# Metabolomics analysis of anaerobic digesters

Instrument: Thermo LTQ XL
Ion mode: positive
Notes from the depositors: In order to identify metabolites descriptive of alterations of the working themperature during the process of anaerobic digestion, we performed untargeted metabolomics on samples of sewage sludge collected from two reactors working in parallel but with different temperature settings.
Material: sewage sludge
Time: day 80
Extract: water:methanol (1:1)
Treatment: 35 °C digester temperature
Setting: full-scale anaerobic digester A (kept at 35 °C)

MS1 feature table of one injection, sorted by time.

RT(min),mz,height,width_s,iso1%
10.24,269.101,1.6e4,11,-
10.26,287.116,3.7e5,59,7
10.26,286.098,2.0e4,16,-
10.26,306.263,1.1e4,29,-
10.27,303.087,2.0e4,12,-
10.27,320.114,1.9e4,8,-
10.28,60.044,3.6e5,7,-
10.28,79.989,3.5e5,9,-
10.28,164.106,5.6e4,5,-
10.28,320.086,3.6e4,11,-
10.30,286.106,3.6e4,28,-
10.31,325.072,2.9e4,8,-
10.31,195.122,1.2e4,7,-
10.31,195.051,9.1e3,13,-
10.33,64.015,1.4e5,8,-
10.33,277.052,3.0e4,14,-
10.33,537.676,1.3e4,12,-
10.33,269.106,1.3e4,13,-
10.33,166.116,8.3e3,8,-
10.34,341.023,3.9e5,31,-
10.34,303.061,1.0e5,11,-
10.34,570.163,4.2e4,32,-
10.34,643.084,2.3e4,23,-
10.34,305.056,1.4e4,4,-
10.34,459.350,1.1e4,11,-
10.34,301.052,1.0e4,9,-
10.36,553.207,1.4e4,11,-
10.37,60.044,4.0e5,5,-
10.37,288.110,1.9e5,65,-
10.37,538.010,1.4e4,9,-
10.37,435.250,1.2e4,14,-
10.37,260.160,1.2e4,12,-
10.37,146.099,1.1e4,18,-
10.39,192.141,5.7e4,13,-
10.39,170.128,3.3e4,12,-
10.39,286.123,3.1e4,6,-
10.39,164.080,1.7e4,18,-
10.39,164.140,1.6e4,18,-
10.39,194.117,1.1e4,5,-
10.39,546.398,1.1e4,6,-
10.40,60.044,3.6e5,6,-
10.40,64.015,2.6e5,4,-
10.40,303.076,6.2e4,8,-
10.40,286.121,5.0e4,14,-
10.40,178.125,3.1e4,19,-
10.40,343.019,2.3e4,11,-
10.40,382.041,2.1e4,31,-
10.40,286.128,1.8e4,15,-
10.40,274.274,1.6e4,44,-
10.40,330.151,1.3e4,19,-
10.40,414.322,1.1e4,6,-
10.40,222.152,1.1e4,12,-
10.40,268.084,1.0e4,12,-
10.40,401.036,9.9e3,12,-
10.42,449.216,1.2e5,8,16
10.42,268.097,5.6e4,17,-
10.42,101.071,4.4e4,16,-
10.42,246.206,3.6e4,11,-
10.42,281.189,3.4e4,7,-
10.42,401.177,2.0e4,7,-
10.42,286.099,1.9e4,10,-
10.42,378.979,1.8e4,10,-
10.42,372.346,1.4e4,5,-
10.42,303.093,1.1e4,5,-
10.42,302.305,9.5e3,5,-
10.42,260.043,8.9e3,11,-
10.43,140.001,8.0e4,11,-
10.43,116.070,7.1e4,9,-
10.43,263.178,4.7e4,7,-
10.43,219.017,3.7e4,16,-
10.43,342.027,3.0e4,19,-
10.43,571.220,2.3e4,6,-
10.43,199.039,1.7e4,15,-
10.43,146.094,1.5e4,11,-
10.43,523.302,1.5e4,6,-
10.43,125.070,9.8e3,11,-
10.43,138.938,9.2e3,5,-
10.45,200.023,4.0e5,12,4
10.45,165.109,3.1e5,15,-
10.45,123.091,1.8e5,14,5
10.45,164.117,2.5e4,4,-
10.45,226.122,2.4e4,10,-
10.45,196.952,2.0e4,9,-
10.45,104.107,9.5e3,10,-
10.46,60.044,3.6e5,8,-
10.46,176.139,1.9e5,7,-
10.46,164.113,6.7e4,6,-
10.46,81.987,3.1e4,19,-
10.46,212.086,2.1e4,22,-
10.46,150.094,1.5e4,6,-
10.46,479.276,1.4e4,12,-
10.46,305.087,1.3e4,5,-
10.46,214.083,1.1e4,7,-
10.46,267.171,8.0e3,6,-
10.48,181.028,6.5e4,12,-
10.48,136.940,5.5e4,7,-
10.48,158.996,3.2e4,13,-
10.48,242.087,2.0e4,20,-
10.48,158.012,1.6e4,8,-
10.49,363.005,6.1e4,5,-
